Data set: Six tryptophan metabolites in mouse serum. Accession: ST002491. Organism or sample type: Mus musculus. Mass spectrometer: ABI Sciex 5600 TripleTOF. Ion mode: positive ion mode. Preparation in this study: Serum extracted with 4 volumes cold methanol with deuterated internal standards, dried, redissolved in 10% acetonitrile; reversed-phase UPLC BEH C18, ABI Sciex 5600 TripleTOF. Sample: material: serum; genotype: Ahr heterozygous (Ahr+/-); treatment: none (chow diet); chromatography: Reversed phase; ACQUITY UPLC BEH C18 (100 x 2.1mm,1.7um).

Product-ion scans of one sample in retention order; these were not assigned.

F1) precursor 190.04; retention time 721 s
x = { 189.5291,190.0833,190.1612 };
rel = { 80,80,100 };

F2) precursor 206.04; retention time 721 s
x = { 56.9637,93.0227,146.1014,193.0703,197.1103 };
rel = { 48,46,19,100,90 };

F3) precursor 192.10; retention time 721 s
x = { 105.9563 };
rel = { 100 };

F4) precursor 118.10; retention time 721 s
x = { 55.9322,58.0650,59.0726,61.9259,71.9273,72.0806,72.9375,76.9304,76.9390,89.9375 };
rel = { 11,100,40,3,19,4,52,13,4,21 };

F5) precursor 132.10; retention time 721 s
x = { 62.9272,62.9397,71.9275,72.9326,72.9412,73.9360,89.9351,89.9412,90.9056,90.9419,103.9577 };
rel = { 100,18,61,59,39,29,22,14,22,7,8 };

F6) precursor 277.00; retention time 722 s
x = { 55.0531,119.0890,126.0171,130.0805,142.0823,163.9639,172.1040,179.9404,231.1356,235.1714,259.1292,259.1790 };
rel = { 6,4,9,5,7,10,11,4,12,3,100,31 };

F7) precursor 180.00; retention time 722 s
x = { 73.0287 };
rel = { 100 };

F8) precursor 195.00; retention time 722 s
x = { 57.0351,67.0565,77.0326,77.0445,95.0478,111.0603,121.0273,123.0862,135.1117,149.0559,163.0768,165.0651,167.0677,167.0766,177.1195 };
rel = { 7,11,16,16,36,20,100,5,5,28,30,18,27,6,12 };

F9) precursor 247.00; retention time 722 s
x = { 55.0544,86.0976,97.1031,125.0942,143.0937,149.0551,159.1201,201.0888,229.1451,229.1619,229.1794 };
rel = { 24,5,5,18,20,27,14,23,100,46,25 };

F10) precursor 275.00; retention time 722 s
x = { 55.0535,79.0499,83.0844,97.0999,107.0897,123.0776,125.0944,125.1082,171.1007,211.1482,217.1068,239.1647,257.1728 };
rel = { 10,3,4,12,8,3,19,3,56,4,3,6,100 };

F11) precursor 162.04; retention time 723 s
x = { 70.0652,73.0278,98.9594,116.0693,134.0951 };
rel = { 9,100,7,45,8 };

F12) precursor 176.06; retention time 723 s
x = { 160.1072,176.0609 };
rel = { 48,100 };

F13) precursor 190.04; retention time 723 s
x = { 131.8943 };
rel = { 100 };

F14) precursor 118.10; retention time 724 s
x = { 55.9334,56.0501,58.0651,59.0720,59.9288,71.9287,72.9369,76.9350,89.9383 };
rel = { 16,4,100,23,7,22,47,6,12 };

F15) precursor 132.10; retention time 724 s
x = { 62.9276,62.9832,71.9295,72.9302,72.9400,73.9376,90.9033,90.9376,103.9531 };
rel = { 100,12,46,60,73,47,22,15,16 };

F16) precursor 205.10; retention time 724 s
x = { 79.0552,81.0688,83.0861,91.0574,91.0648,105.0743,117.0708,129.0702,131.0841,175.0090,186.9923,187.1120,196.1042 };
rel = { 24,33,17,17,52,38,40,42,42,48,100,50,77 };

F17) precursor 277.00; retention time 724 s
x = { 123.0435,126.0204,159.1169,173.8643,179.1082,189.1196,213.1218,231.1359,236.0092,259.1279,259.1493,259.1811 };
rel = { 6,17,6,7,10,7,4,15,8,100,12,12 };

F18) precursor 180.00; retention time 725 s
x = { 79.0525,138.9596 };
rel = { 38,100 };

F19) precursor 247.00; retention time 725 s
x = { 55.0538,77.0373,95.0818,107.0872,119.0863,124.0846,125.0924,131.0809,141.0699,142.0693,155.0901,187.0859,187.0950,201.1632,226.1027,229.1415,229.1607 };
rel = { 5,12,13,14,19,30,17,10,5,5,28,18,67,6,100,61,27 };

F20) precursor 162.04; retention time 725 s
x = { 70.0653,73.0273,92.0573,116.0695,146.0952 };
rel = { 25,100,6,56,10 };

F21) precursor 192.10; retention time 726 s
x = { 190.0787 };
rel = { 100 };

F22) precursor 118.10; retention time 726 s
x = { 55.9337,58.0658,58.9398,59.0719,71.9281,72.9370,76.9334,89.9401 };
rel = { 14,100,3,23,19,38,4,9 };

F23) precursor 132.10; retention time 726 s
x = { 55.9340,56.9334,62.9300,71.9290,72.9380,73.9381,89.9413,90.9048,103.9530 };
rel = { 21,4,100,43,63,48,27,49,26 };

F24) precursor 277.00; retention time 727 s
x = { 81.0679,105.0731,107.0825,126.0315,131.0864,145.1009,147.0782,173.0981,209.1366,213.1666,219.1803,237.0696,259.1273,259.1527,259.1822,259.2652 };
rel = { 4,8,4,3,10,3,7,7,6,5,4,7,100,11,9,7 };

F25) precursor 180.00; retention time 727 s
x = { 136.0808 };
rel = { 100 };

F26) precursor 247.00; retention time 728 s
x = { 83.0846,117.0684,124.0812,125.0983,130.0524,130.0621,131.0831,137.0970,149.1336,158.0537,171.0964,186.0937,187.0938,187.1052,206.0868,229.1134,229.1406,229.1546 };
rel = { 6,21,7,37,23,23,8,15,24,62,17,36,100,14,19,10,45,55 };

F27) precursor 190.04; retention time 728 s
x = { 148.9020 };
rel = { 100 };

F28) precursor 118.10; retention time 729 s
x = { 58.0646,59.0726,59.9351,71.9291,72.9358,76.9345,89.9390 };
rel = { 100,21,8,28,58,8,14 };

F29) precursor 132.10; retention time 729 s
x = { 62.9285,71.9223,72.9374,86.0941,90.9034,90.9451,103.9529,113.9527 };
rel = { 100,9,88,19,20,20,73,44 };

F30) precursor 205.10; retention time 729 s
x = { 87.0424,91.0602,119.0811,121.0656,123.0758,149.0229,159.1163 };
rel = { 51,78,60,60,30,100,34 };

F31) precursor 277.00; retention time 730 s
x = { 81.0717,126.0216,137.0926,137.1223,185.0704,231.1365,244.1171,259.1308 };
rel = { 3,4,3,3,6,4,8,100 };

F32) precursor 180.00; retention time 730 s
x = { 108.0770 };
rel = { 100 };

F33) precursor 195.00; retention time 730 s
x = { 51.0205,65.0397,67.0522,77.0312,79.0533,91.0562,93.0715,95.0469,95.0875,105.0694,119.0896,121.0259,121.0640,121.0990,149.0592,149.0997,161.0881,162.1073,163.0703,167.0700,177.1271 };
rel = { 12,20,71,15,44,43,24,36,40,34,27,100,18,27,30,20,52,21,53,32,45 };

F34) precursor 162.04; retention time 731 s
x = { 70.0643,70.0690,73.0284,98.9612,116.0711,134.0793,144.0612 };
rel = { 11,4,100,11,30,19,8 };

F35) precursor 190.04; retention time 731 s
x = { 148.9009 };
rel = { 100 };

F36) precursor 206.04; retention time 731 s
x = { 206.1353,206.1536 };
rel = { 50,100 };

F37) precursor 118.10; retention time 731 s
x = { 55.9346,58.0642,59.0714,59.9286,61.9285,71.9292,72.9365,76.9331,89.9375 };
rel = { 11,100,24,4,3,12,57,17,14 };

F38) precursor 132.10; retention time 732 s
x = { 62.9264,72.9328,73.9399,77.0377,90.9016,90.9406,90.9797,103.9532 };
rel = { 100,99,15,16,9,26,26,14 };

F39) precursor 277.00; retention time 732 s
x = { 81.0698,117.0728,119.0952,126.0195,145.0948,149.0931,149.1336,155.0863,161.0974,161.1215,173.1352,177.9339,179.1033,207.9409,259.1329 };
rel = { 4,4,5,4,4,6,4,7,6,4,7,3,3,7,100 };

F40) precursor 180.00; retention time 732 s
x = { 120.9564,138.1252 };
rel = { 100,71 };
